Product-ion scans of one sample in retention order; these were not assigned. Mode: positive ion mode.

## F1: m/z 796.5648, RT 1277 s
796.5628 (100), 792.5970 (13), 783.0675 (14), 720.1913 (11), 696.9431 (13), 662.2911 (12), 630.2098 (13), 594.3024 (10), 530.2772 (16), 521.4008 (13), 520.3951 (12), 519.3886 (36), 513.0782 (19), 406.1888 (16), 383.8353 (23), 371.1465 (15), 340.9595 (13), 323.9632 (13), 293.2239 (10), 260.9875 (12), 146.9702 (12), 121.0940 (14)

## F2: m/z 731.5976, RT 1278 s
731.6028 (100), 729.6316 (7), 729.4644 (10), 709.7623 (9), 685.2562 (8), 681.1188 (6), 679.4770 (6), 666.2341 (7), 616.9783 (7), 594.3060 (22), 515.4419 (7), 498.2774 (7), 458.8165 (11), 415.9932 (6), 415.2306 (7), 385.1512 (7), 373.2203 (7), 340.2773 (14), 285.0726 (7), 164.9990 (8), 124.9972 (7), 104.1027 (8)

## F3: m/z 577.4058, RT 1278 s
535.2408 (55), 502.2646 (34), 491.7459 (55), 486.9086 (39), 452.8456 (39), 437.3066 (100), 419.2315 (35), 417.2413 (36), 395.2442 (48), 379.2291 (51), 374.0154 (44), 365.8992 (38), 343.0574 (42), 340.9695 (34), 337.2224 (41), 327.9729 (42), 305.3031 (43), 282.1753 (38), 273.1195 (45), 242.1851 (60), 119.0548 (52), 115.0715 (47)

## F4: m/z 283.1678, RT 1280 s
279.9258 (43), 255.9206 (29), 255.1150 (100), 255.0248 (29), 193.0868 (68), 147.0604 (45), 122.9936 (89), 118.0563 (18), 101.0750 (25), 91.0486 (57)

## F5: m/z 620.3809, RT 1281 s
620.3815 (100), 617.4577 (7), 605.4028 (15), 586.4362 (6), 566.1883 (5), 505.3231 (7), 498.3643 (6), 495.8432 (9), 477.3740 (7), 471.3333 (5), 448.7650 (5), 446.8608 (6), 291.1726 (7), 276.0271 (6), 269.2966 (6), 184.0878 (7), 131.0052 (6), 125.0008 (6), 117.0901 (7), 115.9603 (6), 98.9758 (15), 95.0771 (8)

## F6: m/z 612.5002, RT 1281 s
612.5014 (61), 596.4670 (100), 595.4628 (85), 581.3388 (30), 580.3591 (100), 578.4674 (25), 560.3127 (25), 506.2340 (38), 497.8384 (26), 496.1942 (25), 493.4236 (32), 479.2191 (30), 455.9858 (25), 437.3427 (40), 429.3952 (26), 416.2549 (46), 415.2502 (78), 397.2631 (26), 371.2067 (28), 359.3492 (29), 300.1989 (27), 279.2466 (26)

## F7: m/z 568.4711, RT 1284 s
555.3497 (27), 551.7653 (25), 551.4340 (100), 518.2084 (34), 508.3990 (30), 505.8999 (28), 502.9319 (30), 454.1633 (42), 435.2600 (29), 434.8174 (36), 430.9109 (32), 384.3766 (29), 371.2148 (58), 357.3320 (45), 340.1420 (26), 327.1909 (25), 320.9005 (54), 313.2990 (33), 292.2550 (26), 262.9475 (37), 133.0758 (37), 124.9972 (26)

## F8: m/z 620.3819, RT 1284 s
620.3857 (100), 618.2770 (13), 578.8658 (6), 576.8413 (7), 523.3051 (6), 503.9973 (6), 498.3373 (10), 490.3575 (9), 482.3857 (7), 478.3608 (8), 477.3403 (5), 470.3555 (6), 448.0410 (8), 440.3259 (7), 401.1273 (6), 373.8397 (9), 369.0053 (7), 339.2792 (9), 329.2379 (9), 313.2728 (7), 311.2946 (10), 287.1622 (12)

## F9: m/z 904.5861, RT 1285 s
898.8867 (19), 890.4655 (13), 888.5533 (17), 882.4944 (12), 711.0767 (13), 630.6782 (22), 630.5458 (14), 629.5298 (100), 628.5453 (21), 627.6636 (12), 620.0425 (16), 585.4063 (12), 583.2936 (13), 496.2004 (12), 393.2995 (15), 362.0951 (13), 334.0660 (13), 305.9744 (42), 283.9840 (12), 283.0106 (32), 119.0725 (14), 104.1109 (13)

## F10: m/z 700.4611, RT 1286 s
698.5485 (59), 697.4986 (68), 684.4967 (68), 638.0586 (67), 636.4508 (67), 601.1533 (81), 595.2923 (83), 557.4348 (78), 542.8977 (70), 527.0842 (75), 519.4033 (75), 439.3149 (100), 430.2256 (65), 423.3028 (70), 412.1641 (62), 379.2347 (68), 334.1159 (54), 313.2807 (59), 276.8635 (64), 125.0039 (94), 117.0924 (59), 98.9771 (73)

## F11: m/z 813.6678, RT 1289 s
798.6111 (33), 756.4666 (32), 680.6646 (25), 678.8788 (31), 645.4430 (30), 631.5781 (26), 630.5403 (33), 629.7024 (26), 629.5292 (60), 628.5698 (29), 614.6596 (40), 586.2408 (40), 538.1287 (24), 533.4889 (38), 512.3835 (31), 477.2069 (24), 414.9917 (29), 368.0297 (36), 320.9819 (25), 265.2524 (33), 124.9937 (56), 104.0998 (100)

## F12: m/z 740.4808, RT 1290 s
740.4858 (100), 722.4686 (6), 679.4343 (9), 629.8576 (7), 627.7070 (10), 627.5292 (8), 602.3241 (11), 599.4905 (21), 585.0861 (6), 559.4476 (7), 481.4017 (7), 479.3463 (7), 421.4185 (8), 414.2512 (9), 389.8219 (6), 345.9686 (9), 341.3110 (6), 329.2342 (7), 308.9821 (6), 146.9820 (6), 124.9940 (23), 120.0795 (7)

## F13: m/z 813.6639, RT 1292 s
813.6672 (100), 771.1888 (14), 761.2294 (10), 756.5685 (9), 729.8802 (11), 647.4886 (9), 631.5884 (10), 630.5272 (12), 629.5408 (27), 628.5207 (13), 544.4124 (10), 536.4153 (9), 487.8973 (9), 444.9151 (11), 418.9115 (12), 410.1371 (10), 341.3012 (10), 290.9689 (11), 277.0685 (9), 275.0170 (9), 126.9976 (13), 104.1074 (14)

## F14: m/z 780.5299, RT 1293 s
780.5323 (100), 753.5600 (7), 732.8521 (6), 730.6934 (7), 723.4783 (6), 721.4761 (9), 606.5391 (7), 575.5143 (5), 549.9919 (6), 544.3789 (6), 479.3611 (7), 465.2791 (5), 390.1230 (6), 343.9763 (8), 327.2749 (7), 305.9926 (8), 264.2728 (7), 184.0727 (18), 124.9900 (13), 109.0975 (7), 104.0987 (6), 95.0811 (9)

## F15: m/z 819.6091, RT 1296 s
811.6540 (53), 810.7604 (94), 806.5516 (53), 804.9068 (90), 782.5583 (71), 761.4813 (63), 723.3865 (78), 708.3227 (69), 680.9555 (67), 659.2695 (57), 606.5612 (86), 591.9858 (96), 560.4810 (76), 543.3593 (75), 491.6628 (63), 487.1751 (69), 477.3468 (51), 365.2784 (76), 322.0096 (55), 313.3546 (80), 267.9954 (71), 110.1115 (100)

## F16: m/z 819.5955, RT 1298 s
819.5984 (100), 815.0186 (18), 809.6221 (12), 807.5580 (16), 789.3638 (21), 784.1877 (18), 780.5231 (30), 761.5259 (15), 707.2944 (14), 660.9420 (14), 648.1259 (14), 641.3837 (21), 560.4322 (16), 541.5486 (13), 469.2739 (30), 385.7614 (26), 374.9248 (23), 322.9957 (20), 318.1947 (14), 284.0547 (40), 250.7594 (20), 146.9759 (30)

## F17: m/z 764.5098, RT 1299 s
762.5839 (25), 761.5690 (9), 749.2117 (8), 688.3039 (8), 651.8265 (7), 626.6428 (7), 625.5017 (33), 624.5059 (49), 623.5026 (100), 584.4902 (7), 577.5132 (9), 557.1593 (7), 493.3126 (8), 489.3706 (7), 477.2983 (8), 387.8816 (9), 357.2464 (8), 291.0136 (7), 124.9920 (6), 104.1007 (6), 98.0570 (8), 92.0337 (9)

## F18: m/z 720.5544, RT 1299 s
720.5605 (100), 718.5612 (16), 717.5767 (8), 711.8643 (7), 703.2751 (7), 689.4246 (10), 677.4272 (9), 604.5399 (8), 603.4861 (8), 603.3943 (7), 566.1818 (8), 542.1773 (8), 539.3485 (8), 497.3878 (7), 491.9054 (8), 388.1338 (9), 363.9978 (8), 341.2860 (8), 312.9724 (7), 184.0934 (11), 107.0797 (7), 70.0834 (7)

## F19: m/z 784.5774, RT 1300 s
784.5728 (100), 769.8370 (3), 768.6544 (3), 767.2670 (3), 743.4572 (3), 652.1780 (4), 649.4109 (4), 608.7180 (4), 605.0749 (3), 603.5472 (8), 568.1420 (4), 511.3425 (3), 506.2266 (3), 497.3284 (6), 485.0902 (3), 401.1169 (5), 370.6552 (4), 366.7931 (4), 262.2603 (4), 184.0691 (5), 124.9962 (10), 104.1111 (5)

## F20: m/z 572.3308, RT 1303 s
572.3295 (100), 553.4415 (9), 522.8639 (8), 510.8415 (8), 489.9078 (8), 478.3445 (7), 476.3693 (8), 474.1359 (7), 398.9342 (7), 385.1570 (14), 372.2416 (9), 371.2076 (18), 286.8528 (8), 286.0946 (9), 266.2107 (7), 184.0737 (13), 128.0334 (8), 125.9978 (11), 124.9925 (54), 119.0818 (7), 104.0977 (14), 98.9753 (7)

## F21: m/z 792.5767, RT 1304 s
792.5789 (100), 781.5486 (15), 754.3697 (10), 736.4741 (8), 732.3954 (12), 730.4670 (13), 648.4611 (8), 636.5102 (10), 607.5925 (19), 519.3928 (12), 480.3609 (9), 445.3443 (16), 343.2973 (8), 320.2166 (14), 317.9995 (8), 309.3012 (7), 296.2097 (10), 283.9900 (12), 283.0033 (15), 184.0701 (12), 125.0009 (10), 86.0903 (13)

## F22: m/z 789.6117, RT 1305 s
789.6084 (58), 676.2975 (6), 651.1716 (6), 650.5573 (8), 649.5188 (31), 606.5457 (25), 605.5428 (100), 555.9357 (7), 480.3506 (5), 467.9201 (6), 429.1028 (5), 419.2167 (6), 352.2813 (9), 339.2840 (9), 329.1568 (6), 184.0801 (7), 124.9924 (14), 124.0431 (6), 109.1084 (7), 107.0828 (5), 95.0745 (7), 86.0848 (5)

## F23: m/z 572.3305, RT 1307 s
572.3292 (100), 570.4430 (7), 487.9112 (9), 460.2348 (7), 435.0257 (6), 431.1405 (6), 397.2957 (7), 372.2216 (10), 371.2156 (26), 323.0155 (7), 320.8504 (6), 311.0591 (7), 309.0428 (6), 306.7149 (7), 286.1041 (14), 285.0726 (7), 263.2421 (7), 184.0598 (10), 124.9938 (23), 120.1180 (6), 104.1037 (11), 98.9728 (10)

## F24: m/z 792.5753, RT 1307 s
792.5825 (100), 781.4908 (5), 779.5945 (8), 736.4966 (6), 731.3131 (5), 653.5331 (5), 650.5139 (9), 647.8361 (5), 612.8458 (5), 607.6403 (6), 607.5543 (6), 519.3883 (13), 516.3615 (5), 511.2091 (6), 346.2242 (7), 298.0106 (7), 185.0710 (8), 184.0661 (17), 107.9897 (5), 105.1109 (9), 104.1013 (6), 91.0493 (7)

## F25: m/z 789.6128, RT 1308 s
789.6108 (98), 651.5222 (9), 650.5338 (16), 649.5070 (47), 617.3293 (8), 607.5496 (9), 606.5480 (68), 605.5408 (100), 604.5450 (7), 522.3569 (8), 519.2034 (8), 516.3013 (7), 354.2716 (7), 352.3178 (7), 346.0569 (8), 339.2918 (7), 265.2612 (8), 184.0786 (8), 124.9913 (17), 107.1021 (8), 97.0943 (7), 95.0809 (15)

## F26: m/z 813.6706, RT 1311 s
779.5747 (61), 772.0161 (51), 755.4336 (31), 658.3793 (33), 655.3053 (37), 631.5607 (84), 630.5532 (35), 629.6637 (50), 629.5418 (100), 628.5269 (33), 627.5177 (89), 573.4594 (39), 549.8350 (39), 541.3931 (37), 506.3535 (35), 484.9171 (30), 417.2342 (35), 409.4126 (39), 351.1318 (41), 184.1305 (43), 184.0752 (48), 109.1077 (50)

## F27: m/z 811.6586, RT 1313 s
811.6549 (36), 794.6229 (4), 670.7592 (5), 634.7277 (4), 629.5255 (16), 628.5292 (30), 627.5185 (100), 618.7402 (4), 526.3022 (4), 521.1830 (4), 509.4063 (6), 474.7784 (4), 412.1749 (4), 386.9980 (4), 372.1591 (4), 342.3036 (8), 184.0875 (6), 158.9692 (4), 124.9975 (10), 110.0188 (4), 104.1069 (6), 95.0755 (5)

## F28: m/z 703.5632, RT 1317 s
703.5586 (100), 701.7733 (6), 701.4440 (11), 700.4174 (6), 687.6218 (4), 685.5055 (8), 684.4458 (8), 672.4372 (4), 668.4749 (5), 598.1347 (4), 564.0216 (4), 561.4807 (4), 546.2938 (4), 504.3350 (11), 494.7909 (4), 488.3484 (4), 357.3962 (4), 314.2992 (4), 282.2686 (4), 268.0254 (4), 184.0708 (19), 124.9914 (11)

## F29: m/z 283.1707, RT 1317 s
281.0988 (100), 239.1347 (55), 165.8714 (35), 160.1194 (27), 151.9403 (12), 90.0402 (100)

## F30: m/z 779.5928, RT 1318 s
779.5925 (100), 744.3201 (7), 739.5314 (7), 722.4641 (7), 721.5012 (13), 720.5237 (24), 655.5494 (7), 599.6302 (6), 598.5301 (6), 597.5180 (9), 581.3704 (7), 566.8592 (6), 556.5355 (7), 465.3128 (6), 453.2927 (9), 391.2237 (9), 389.2897 (8), 283.9906 (9), 185.0689 (7), 184.0761 (7), 135.1103 (7), 124.9937 (7)

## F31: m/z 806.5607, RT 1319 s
806.5630 (100), 781.1631 (4), 749.5353 (5), 748.5427 (12), 747.4905 (8), 715.7621 (5), 663.4949 (5), 592.4157 (4), 584.5898 (5), 553.8996 (5), 500.4124 (4), 476.3353 (4), 408.1397 (3), 400.8409 (6), 380.1447 (5), 331.3375 (5), 280.0462 (5), 184.0787 (17), 164.9856 (4), 125.0000 (11), 109.1048 (4), 107.0794 (5)

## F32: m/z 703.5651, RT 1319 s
703.5611 (100), 701.4879 (13), 700.4334 (9), 688.4514 (5), 685.5646 (5), 647.3643 (5), 617.4926 (5), 614.7343 (4), 558.8849 (4), 519.3995 (4), 398.2686 (6), 397.1568 (5), 388.9555 (4), 385.1550 (5), 354.1204 (5), 279.2043 (5), 274.1793 (6), 184.0697 (10), 125.0035 (9), 104.1009 (11), 97.0704 (5), 86.0884 (5)

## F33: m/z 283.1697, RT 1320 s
253.8754 (11), 125.0103 (100), 115.0381 (14), 113.0628 (56), 104.0417 (51), 100.0204 (69), 98.9881 (29), 91.0441 (51)

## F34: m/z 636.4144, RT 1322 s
636.4178 (100), 634.3823 (8), 633.1044 (4), 618.3748 (3), 593.8090 (4), 593.5782 (3), 555.3649 (4), 525.6061 (4), 522.3300 (6), 470.4286 (4), 442.8896 (4), 429.9575 (4), 421.2399 (4), 409.3424 (5), 404.8756 (4), 345.1001 (7), 308.2798 (6), 282.3246 (4), 273.9648 (5), 125.0015 (4), 109.1019 (8), 98.9842 (4)

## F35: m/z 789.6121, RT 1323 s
789.6093 (79), 755.4512 (5), 749.5098 (6), 690.5778 (9), 651.5038 (5), 649.4944 (11), 629.9572 (5), 607.5515 (6), 606.7194 (5), 606.5459 (54), 605.7067 (14), 605.5417 (100), 466.3413 (5), 459.3222 (6), 423.0164 (5), 421.2536 (5), 339.2816 (6), 183.1222 (5), 151.1000 (7), 124.9956 (10), 121.0440 (6), 95.0789 (8)

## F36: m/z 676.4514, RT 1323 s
676.4470 (100), 674.4121 (8), 661.3502 (2), 660.4633 (2), 658.4713 (2), 595.3290 (3), 589.1577 (3), 568.0434 (3), 535.4141 (2), 521.3247 (2), 520.1796 (3), 492.3346 (2), 490.2675 (2), 466.3241 (2), 460.1916 (2), 416.9434 (2), 306.2733 (3), 295.9601 (2), 285.0707 (3), 184.0694 (4), 124.9911 (4), 121.0599 (3)

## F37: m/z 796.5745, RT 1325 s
796.5627 (100), 792.4824 (5), 785.5467 (6), 765.5436 (5), 757.5536 (4), 737.4520 (8), 723.1623 (4), 676.4483 (5), 658.2509 (4), 655.5486 (4), 600.2737 (5), 594.2900 (5), 522.3979 (6), 519.3915 (6), 510.3574 (5), 505.3730 (6), 466.2939 (7), 409.3143 (5), 315.9731 (6), 302.8088 (5), 299.0013 (6), 110.0122 (6)

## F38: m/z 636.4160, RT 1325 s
636.4180 (100), 634.4072 (3), 632.6091 (2), 621.3207 (3), 618.4677 (3), 614.2938 (2), 538.3422 (3), 523.3774 (3), 519.3907 (2), 512.3447 (2), 495.3878 (2), 470.3361 (3), 469.9434 (3), 398.2500 (2), 397.2287 (2), 381.1998 (3), 338.2612 (3), 322.0114 (3), 291.2071 (2), 107.9970 (3), 104.1049 (4), 95.0816 (3)

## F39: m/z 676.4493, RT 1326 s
676.4432 (100), 674.4008 (3), 673.5060 (3), 656.6536 (3), 594.2809 (2), 500.2946 (2), 496.3551 (2), 489.2357 (3), 483.3571 (3), 438.1509 (3), 433.1560 (3), 380.2686 (3), 365.3994 (2), 345.1456 (3), 324.0597 (3), 323.1813 (3), 308.2850 (3), 291.2196 (4), 287.0444 (2), 184.0695 (3), 163.0385 (2), 125.0089 (3)

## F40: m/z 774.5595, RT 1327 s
774.5526 (100), 772.4922 (6), 728.5006 (5), 702.8118 (3), 680.3704 (4), 677.3604 (4), 631.4780 (5), 593.0879 (3), 591.3229 (8), 587.0831 (5), 441.3353 (5), 391.3218 (6), 390.2707 (5), 377.9310 (4), 358.1219 (4), 353.3045 (5), 324.9896 (7), 317.2639 (4), 184.0744 (23), 125.9949 (8), 124.9872 (12), 104.1057 (12)

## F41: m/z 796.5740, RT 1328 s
796.5709 (100), 789.6002 (4), 784.6207 (4), 780.3804 (8), 763.4747 (5), 760.5959 (4), 753.5206 (4), 737.4731 (8), 719.4684 (6), 695.4209 (6), 681.7531 (4), 675.2809 (5), 587.6962 (6), 585.3660 (7), 521.4261 (5), 516.3643 (4), 503.3935 (5), 443.2344 (4), 429.3763 (5), 398.0919 (5), 368.9932 (7), 124.9915 (11)

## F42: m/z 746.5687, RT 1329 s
746.5656 (100), 744.5522 (18), 743.5902 (2), 727.5615 (3), 715.5137 (5), 691.4796 (2), 682.4532 (4), 609.5281 (3), 596.3026 (2), 584.4699 (2), 582.3328 (3), 530.8160 (4), 484.3970 (3), 482.3256 (2), 457.3521 (3), 430.9161 (2), 391.1944 (3), 346.0211 (3), 315.3382 (3), 306.9598 (2), 284.9998 (3), 125.0032 (5)

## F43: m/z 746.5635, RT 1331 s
746.5683 (100), 744.5435 (15), 743.5897 (13), 727.5306 (4), 710.3771 (3), 647.4302 (3), 615.3808 (4), 613.2972 (3), 560.5857 (3), 555.3877 (3), 547.3390 (6), 487.1347 (3), 478.3318 (4), 467.3659 (3), 439.3120 (5), 437.2863 (3), 392.1535 (3), 358.1570 (3), 312.3162 (3), 308.2270 (3), 306.2822 (3), 124.9957 (15)

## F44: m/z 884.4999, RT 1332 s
867.4688 (20), 807.5584 (17), 780.7812 (16), 779.5927 (12), 773.4163 (15), 769.5664 (15), 748.4654 (13), 645.4562 (16), 628.5265 (47), 627.5288 (100), 626.5055 (27), 613.9524 (18), 575.4810 (17), 566.8890 (14), 563.2461 (26), 561.3965 (18), 528.3060 (13), 516.3392 (16), 479.2095 (12), 390.1756 (21), 284.9973 (21), 267.0000 (18)

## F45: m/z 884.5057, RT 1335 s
827.5475 (12), 807.5428 (10), 727.3577 (10), 685.4166 (13), 662.3532 (9), 627.5222 (100), 626.8649 (9), 587.4985 (13), 584.5463 (17), 557.3974 (9), 513.2549 (11), 507.5370 (10), 478.3389 (12), 470.0487 (10), 438.1253 (9), 383.9497 (8), 373.1818 (11), 334.9663 (9), 306.1798 (17), 303.9972 (14), 296.9782 (11), 284.0138 (20)

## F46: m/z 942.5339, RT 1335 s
861.3241 (19), 829.4081 (28), 825.5487 (23), 817.9232 (26), 809.6003 (23), 808.5576 (100), 807.5663 (50), 806.8115 (29), 806.5590 (48), 795.5580 (32), 795.3040 (24), 768.5964 (21), 623.4923 (30), 602.5088 (32), 586.5645 (34), 586.2471 (22), 567.3829 (24), 478.2981 (26), 363.1753 (23), 322.0880 (22), 312.9917 (30), 306.2142 (27)

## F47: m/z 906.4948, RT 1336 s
891.7963 (29), 814.4991 (24), 795.5486 (19), 768.5494 (28), 746.4471 (24), 647.4953 (30), 631.5702 (39), 623.4937 (21), 607.5558 (24), 601.4997 (35), 590.0303 (21), 585.5245 (22), 550.2933 (25), 455.8392 (19), 407.3031 (36), 384.2646 (20), 305.9779 (100), 293.0515 (31), 283.0025 (33), 265.0740 (17), 138.0268 (18), 105.1085 (25)

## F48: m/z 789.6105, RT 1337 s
789.6142 (63), 772.5657 (6), 772.3804 (6), 758.3541 (5), 756.5320 (7), 650.5340 (7), 649.5062 (9), 627.5272 (7), 606.5460 (29), 605.5492 (100), 604.5184 (7), 447.2857 (5), 387.9944 (5), 352.2775 (7), 341.2909 (5), 339.3567 (5), 306.2686 (5), 124.9964 (8), 117.0681 (5), 109.0959 (5), 104.1063 (6), 95.0763 (5)

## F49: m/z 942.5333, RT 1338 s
901.5243 (31), 844.5091 (29), 819.1957 (37), 807.7386 (35), 807.5660 (78), 806.5914 (31), 806.3994 (49), 747.6252 (34), 671.4929 (35), 658.4167 (50), 637.1951 (38), 635.4966 (37), 625.4943 (38), 624.4993 (57), 623.5091 (100), 598.4728 (43), 448.0996 (46), 364.9061 (38), 361.2469 (41), 296.9983 (29), 286.9882 (38), 108.1354 (38)

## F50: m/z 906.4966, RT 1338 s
849.9279 (33), 838.4123 (36), 779.5850 (27), 762.6484 (25), 672.4009 (30), 650.5385 (26), 627.4839 (48), 607.2396 (27), 561.2063 (24), 556.4523 (22), 504.0150 (25), 462.2068 (23), 444.2283 (29), 425.2221 (34), 416.9023 (23), 381.1571 (26), 307.9739 (43), 306.9817 (24), 305.9837 (100), 283.0207 (58), 266.9824 (33), 117.0850 (28)

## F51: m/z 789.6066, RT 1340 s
789.6106 (50), 777.5253 (5), 772.6327 (4), 723.4020 (4), 718.5083 (4), 652.5303 (4), 649.5099 (10), 607.5441 (7), 606.5472 (21), 605.7906 (4), 605.5446 (100), 592.3299 (4), 550.3015 (4), 512.8485 (4), 481.3745 (5), 477.3554 (5), 406.2994 (5), 305.9840 (5), 184.0711 (6), 147.1094 (5), 124.9998 (7), 109.0610 (5)

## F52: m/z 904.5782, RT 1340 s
793.4797 (9), 652.2233 (8), 630.5255 (25), 629.5320 (31), 628.5505 (15), 627.5156 (21), 625.5219 (8), 542.2133 (8), 535.2382 (11), 507.2783 (8), 341.3394 (8), 323.1551 (13), 318.2712 (10), 307.9772 (22), 306.9822 (28), 305.9795 (100), 289.9876 (9), 268.0433 (10), 131.0749 (9), 104.1070 (27), 97.0698 (14), 73.0051 (10)

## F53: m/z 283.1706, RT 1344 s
278.2264 (47), 154.0396 (55), 125.0074 (83), 118.0820 (100), 117.0547 (91), 104.0396 (96)

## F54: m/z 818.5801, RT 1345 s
806.5460 (30), 803.4497 (37), 802.6139 (24), 785.5767 (27), 785.4364 (23), 779.5728 (24), 767.4348 (23), 760.4908 (27), 725.4754 (25), 706.3433 (23), 686.5319 (23), 661.9302 (26), 548.2543 (24), 547.2421 (32), 521.5197 (34), 484.1711 (27), 464.2777 (34), 389.2922 (34), 283.9918 (100), 280.2688 (27), 184.0698 (40), 102.0854 (29)

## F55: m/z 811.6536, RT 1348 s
779.5762 (7), 745.9836 (8), 726.5732 (8), 725.5289 (8), 629.5432 (21), 628.7208 (6), 628.5339 (73), 627.5276 (100), 617.2643 (7), 537.4420 (7), 535.4234 (7), 527.9652 (8), 510.3044 (7), 440.8435 (9), 354.3069 (6), 285.2189 (8), 184.0761 (13), 129.0477 (10), 125.0008 (15), 106.0510 (8), 105.0652 (8), 104.0987 (20)

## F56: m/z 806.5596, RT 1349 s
806.5549 (100), 748.4748 (7), 747.4868 (14), 744.8698 (5), 741.5349 (4), 726.5593 (3), 725.5406 (4), 676.4178 (3), 624.5341 (4), 623.5231 (3), 549.4758 (7), 492.2416 (3), 362.2532 (4), 291.2136 (4), 146.9883 (12), 125.0014 (4), 122.1035 (4), 111.0663 (4), 107.1108 (4), 106.0635 (4), 97.0959 (3), 95.0769 (4)

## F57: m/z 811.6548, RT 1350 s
811.6516 (54), 796.6576 (9), 795.6072 (10), 774.9716 (6), 729.3591 (6), 630.5327 (8), 629.5681 (10), 628.5298 (25), 627.5209 (100), 558.8352 (8), 537.5043 (6), 526.3214 (6), 513.3531 (6), 487.1540 (8), 441.8205 (12), 388.8853 (11), 374.2672 (13), 327.2777 (7), 185.0762 (7), 184.0702 (18), 124.9954 (33), 100.9815 (9)

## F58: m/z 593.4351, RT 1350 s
569.2985 (37), 545.9443 (34), 535.2190 (55), 525.2728 (36), 503.3099 (37), 480.2362 (68), 453.3781 (44), 451.3397 (95), 421.2277 (35), 391.9850 (37), 385.3702 (38), 371.3298 (41), 354.2267 (34), 343.3351 (38), 341.3795 (46), 339.3121 (38), 328.2036 (38), 319.2878 (34), 298.3020 (39), 133.0800 (100), 117.0963 (44), 99.1298 (37)

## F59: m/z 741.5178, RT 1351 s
741.5206 (66), 739.4370 (5), 738.4552 (3), 727.5370 (3), 721.4338 (3), 683.4821 (4), 682.4451 (9), 628.5206 (4), 602.5228 (4), 601.5137 (11), 600.4984 (51), 599.8271 (3), 599.5037 (100), 454.2959 (4), 436.2536 (4), 361.2677 (4), 331.2700 (3), 316.2776 (2), 314.2600 (3), 313.2699 (10), 287.2344 (4), 105.0622 (3)

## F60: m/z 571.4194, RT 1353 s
569.5894 (26), 548.2983 (28), 547.3286 (26), 529.3304 (24), 520.3863 (31), 483.2761 (48), 443.2809 (31), 441.2624 (40), 428.2571 (28), 397.3472 (24), 386.4449 (22), 383.7275 (31), 371.2214 (100), 354.2300 (28), 353.2144 (31), 341.3244 (48), 339.7014 (28), 327.2067 (46), 309.1915 (35), 219.1124 (24), 133.0821 (52), 111.1106 (34)

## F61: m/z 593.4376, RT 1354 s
591.3767 (73), 560.4658 (42), 548.3406 (43), 539.2636 (58), 520.3232 (47), 498.3207 (47), 479.2218 (100), 452.3416 (64), 451.3340 (88), 430.2613 (56), 415.2799 (48), 411.2446 (65), 377.3550 (61), 339.2798 (44), 337.3099 (47), 327.1988 (64), 311.1472 (58), 124.9869 (68), 117.1103 (65), 114.0478 (53), 102.0949 (51), 97.0936 (66)

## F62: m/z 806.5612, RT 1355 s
806.5554 (100), 804.5299 (6), 749.4989 (10), 748.4938 (14), 747.4962 (13), 733.0624 (6), 651.4382 (5), 627.5794 (5), 623.4831 (5), 622.5300 (5), 602.5332 (5), 526.1874 (5), 523.2305 (5), 522.6063 (7), 469.2545 (5), 301.0205 (7), 240.1682 (5), 184.0697 (5), 146.9827 (12), 107.0853 (6), 104.0954 (9), 98.9837 (5)

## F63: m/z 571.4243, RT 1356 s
568.5045 (20), 547.3248 (41), 525.3724 (19), 465.2496 (52), 447.3853 (30), 433.2761 (24), 428.7488 (25), 416.2426 (20), 403.3709 (22), 385.3713 (43), 377.2217 (23), 372.2159 (23), 371.2275 (100), 341.3365 (50), 297.3004 (22), 268.2061 (27), 265.1469 (33), 160.1070 (30), 133.0889 (28), 111.1124 (20), 106.0630 (28), 89.0504 (29)

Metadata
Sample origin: Homo sapiens
Acquired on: micrOTOF-Q II
This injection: clinical group: COVID-19 (SARS-CoV-2), hospitalized; method: reverse phase C18, ESI positive, micrOTOF-Q II; extract: acetonitrile-methanol (1:1); material: blood
Project: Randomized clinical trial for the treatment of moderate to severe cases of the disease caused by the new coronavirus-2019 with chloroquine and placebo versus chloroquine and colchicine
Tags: SARS-CoV-2, Covid-19, chloroquine, colchicine, CoronaMassKB
